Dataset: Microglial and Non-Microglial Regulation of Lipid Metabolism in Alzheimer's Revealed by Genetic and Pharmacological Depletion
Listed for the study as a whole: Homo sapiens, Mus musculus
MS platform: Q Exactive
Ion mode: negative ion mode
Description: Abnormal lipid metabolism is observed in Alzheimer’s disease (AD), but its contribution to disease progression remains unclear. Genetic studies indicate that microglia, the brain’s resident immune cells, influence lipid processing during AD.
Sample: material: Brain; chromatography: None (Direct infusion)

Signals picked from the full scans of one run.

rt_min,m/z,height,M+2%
2.28,877.586,5.5e4,-
2.30,821.606,7.0e4,-
2.31,688.945,5.5e4,-
2.32,747.432,8.3e4,-
2.32,873.593,7.3e4,-
2.32,651.472,7.1e4,-
2.33,970.917,7.7e4,-
2.34,874.602,8.7e4,-
2.36,902.633,6.9e4,-
2.38,625.941,8.5e4,-
2.38,795.592,7.5e4,-
2.38,824.472,6.8e4,-
2.38,890.680,6.7e4,-
2.39,715.563,7.9e4,-
2.40,843.589,8.5e4,-
2.40,738.536,6.8e4,-
2.41,851.587,7.0e4,-
2.42,590.497,7.3e4,-
2.43,581.431,8.6e4,-
2.44,889.668,8.0e4,-
2.44,860.552,7.2e4,-
2.44,879.521,6.2e4,-
2.45,874.649,7.5e4,-
2.46,779.539,8.7e4,-
2.47,851.570,7.2e4,-
2.49,815.722,7.0e4,-
2.49,810.595,8.4e4,-
2.49,741.499,8.3e4,-
2.49,819.571,7.1e4,-
2.50,884.469,8.0e4,-
2.50,501.278,7.2e4,-
2.51,822.629,7.9e4,-
2.52,816.545,8.1e4,-
2.53,819.609,8.4e4,-
2.53,837.472,6.5e4,-
2.54,804.934,8.5e4,-
2.54,952.927,7.6e4,-
2.54,808.678,7.2e4,-
2.55,870.617,8.4e4,-
2.55,715.564,7.4e4,-
2.56,684.471,8.0e4,-
2.56,751.425,8.2e4,-
2.56,921.925,7.7e4,-
2.56,794.504,7.5e4,-
2.56,904.594,7.4e4,-
2.57,509.373,8.6e4,-
2.57,808.544,6.5e4,-
2.58,759.469,7.5e4,-
2.58,821.643,6.8e4,-
2.59,851.522,8.6e4,-
2.59,815.722,8.3e4,-
2.60,625.941,8.5e4,-
2.60,596.353,7.7e4,-
2.60,567.443,7.2e4,-
2.60,629.373,7.0e4,-
2.60,835.571,6.7e4,-
2.60,704.941,6.6e4,-
2.61,819.570,7.7e4,-
2.62,874.603,7.8e4,-
2.64,730.562,8.4e4,-
2.65,500.252,8.6e4,-
2.66,776.495,7.3e4,-
2.66,920.589,6.5e4,-
2.67,874.648,8.2e4,-
2.68,822.630,7.3e4,-
2.68,786.497,6.5e4,-
2.69,861.545,8.4e4,-
2.69,820.639,8.1e4,-
2.69,759.469,6.8e4,-
2.70,843.590,7.6e4,-
2.70,651.472,8.1e4,-
2.70,852.524,7.9e4,-
2.70,633.501,7.7e4,-
2.71,738.537,6.6e4,-
2.72,768.455,8.2e4,-
2.72,795.592,7.8e4,-
2.72,747.432,7.7e4,-
2.73,770.932,7.2e4,-
2.74,656.571,7.9e4,-
2.75,704.941,7.1e4,-
2.75,662.535,7.0e4,-
2.76,851.493,8.8e4,-
2.76,753.558,7.2e4,-
2.76,794.504,6.7e4,-
2.77,770.566,8.0e4,-
2.78,746.408,7.1e4,-
2.79,819.571,8.7e4,-
2.79,626.524,7.5e4,-
2.80,804.934,8.4e4,-
2.80,760.944,7.5e4,-
2.80,776.495,6.4e4,-
2.81,851.520,8.2e4,-
2.81,870.617,7.7e4,-
2.82,501.278,7.9e4,-
2.83,872.633,8.5e4,-
2.83,738.537,6.7e4,-
2.83,759.469,8.0e4,-
2.83,753.558,6.8e4,-
2.84,874.649,8.4e4,-
2.84,823.539,8.0e4,-
2.84,843.590,7.4e4,-
2.84,890.680,6.3e4,-
2.85,893.616,8.3e4,-
2.87,856.516,8.4e4,-
2.88,628.379,8.5e4,-
2.88,815.515,8.4e4,-
2.88,884.444,8.4e4,-
2.88,865.567,8.3e4,-
2.89,662.535,8.6e4,-
2.90,500.252,8.4e4,-
2.90,889.668,7.5e4,-
2.90,877.528,6.6e4,-
2.90,776.494,8.1e4,-
2.91,855.520,7.7e4,-
2.93,858.923,8.3e4,-
2.93,776.938,8.0e4,-
2.95,860.552,7.0e4,-
2.96,893.617,6.5e4,-
2.97,861.545,8.2e4,-
2.97,884.470,7.9e4,-
2.98,898.484,8.4e4,-
2.98,599.317,6.9e4,-
2.98,846.478,6.7e4,-
2.99,904.513,7.5e4,-
2.99,529.309,6.4e4,-
2.99,822.630,6.0e4,-
3.00,844.483,6.9e4,-
3.00,565.366,5.9e4,-
3.01,804.550,8.6e4,-
3.02,791.596,8.5e4,-
3.03,746.556,8.1e4,-
3.04,921.845,6.9e4,-
3.05,501.279,7.9e4,-
3.05,851.608,7.8e4,-
3.06,628.379,8.6e4,-
3.06,746.408,8.0e4,-
3.07,747.432,7.8e4,-
3.07,874.603,7.0e4,-
3.08,754.548,8.6e4,-
3.08,738.537,7.4e4,-
3.08,810.940,6.7e4,-
3.09,893.617,7.6e4,-
3.10,655.504,8.0e4,-
3.10,858.549,7.9e4,-
3.10,704.941,7.6e4,-
3.12,821.465,6.2e4,-
3.14,751.425,8.6e4,-
3.14,804.934,8.6e4,-
3.14,753.559,8.1e4,-
3.14,904.513,7.4e4,-
3.15,889.668,8.8e4,-
3.15,843.590,8.6e4,-
3.15,877.586,8.2e4,-
3.16,660.951,7.9e4,-
3.16,861.545,7.6e4,-
3.19,848.562,8.3e4,-
3.21,795.593,7.6e4,-
3.21,639.509,7.4e4,-
3.22,820.538,8.2e4,-
3.23,874.603,7.7e4,-
3.23,684.471,7.0e4,-
3.24,747.432,8.4e4,-
3.24,779.538,7.0e4,-
3.25,651.472,7.6e4,-
3.26,900.482,7.3e4,-
3.27,650.400,6.5e4,-
3.28,715.564,7.5e4,-
3.29,501.279,8.7e4,-
3.30,851.570,7.9e4,-
3.31,818.578,7.6e4,-
3.31,565.366,7.4e4,-
3.31,802.493,8.0e4,-
3.33,604.513,8.2e4,-
3.33,599.317,8.1e4,-
3.34,794.504,7.0e4,-
3.34,725.432,6.4e4,-
3.35,873.593,8.7e4,-
3.36,760.944,8.7e4,-
3.36,834.944,6.6e4,-
3.37,935.941,5.6e4,-
3.38,590.497,7.6e4,-
3.39,640.343,8.5e4,-
3.39,641.524,7.0e4,-
3.41,794.504,6.9e4,-
3.43,823.540,8.8e4,-
3.43,877.586,8.2e4,-
3.43,768.455,8.2e4,-
3.43,604.948,7.1e4,-
3.43,816.544,6.7e4,-
3.44,632.445,8.1e4,-
3.44,656.572,7.3e4,-
3.44,818.579,7.2e4,-
3.45,591.400,8.0e4,-
3.46,654.556,7.6e4,-
3.46,987.916,6.4e4,-
3.47,820.539,7.5e4,-
3.48,599.316,8.2e4,-
3.49,821.606,8.5e4,-
3.50,904.512,8.0e4,-
3.52,851.520,6.1e4,-
3.53,790.415,8.7e4,-
3.53,889.668,8.7e4,-
3.53,650.400,8.4e4,-
3.53,501.278,7.5e4,-
3.54,795.592,7.7e4,-
3.55,952.927,7.5e4,-
3.56,874.649,8.4e4,-
3.56,788.939,7.1e4,-
3.57,741.500,8.7e4,-
3.57,651.472,7.1e4,-
3.59,864.613,8.1e4,-
3.59,590.497,8.1e4,-
3.59,772.580,7.9e4,-
3.59,821.465,7.5e4,-
3.59,987.916,6.5e4,-
3.60,904.595,7.8e4,-
3.60,830.588,7.8e4,-
3.61,887.843,8.5e4,-
3.61,738.536,7.0e4,-
3.62,620.942,8.7e4,-
3.65,746.408,8.7e4,-
3.65,904.513,7.6e4,-
3.65,821.606,7.2e4,-
3.65,921.845,6.7e4,-
3.65,501.278,6.4e4,-
3.65,804.549,8.8e4,-
3.65,810.940,8.2e4,-
3.67,824.527,6.5e4,-
3.67,795.593,6.2e4,-
3.67,593.447,5.9e4,-
3.68,815.515,7.3e4,-
3.70,889.667,7.4e4,-
3.70,741.500,6.5e4,-
3.72,747.432,8.6e4,-
3.72,845.606,7.7e4,-
3.74,819.609,8.1e4,-
3.74,626.525,8.1e4,-
3.74,870.617,7.5e4,-
3.74,910.933,7.4e4,-
3.75,604.513,8.7e4,-
3.75,599.317,7.2e4,-
3.77,501.278,7.6e4,-
3.77,849.571,6.8e4,-
3.79,864.612,7.9e4,-
3.79,821.465,8.6e4,-
3.80,641.524,8.3e4,-
3.80,684.471,7.2e4,-
3.81,849.592,7.4e4,-
3.81,776.494,7.4e4,-
3.82,821.606,8.8e4,-
3.82,656.572,8.8e4,-
3.83,898.505,8.1e4,-
3.86,746.407,8.4e4,-
3.86,888.931,8.5e4,-
3.86,866.500,7.5e4,-
3.87,890.680,6.9e4,-
3.87,874.603,6.5e4,-
3.88,893.616,7.3e4,-
3.89,760.944,7.6e4,-
3.90,501.279,7.8e4,-
3.90,819.609,5.5e4,-
3.91,820.536,6.8e4,-
3.92,795.593,7.7e4,-
3.95,921.845,8.3e4,-
3.96,704.941,8.8e4,-
3.97,887.843,7.9e4,-
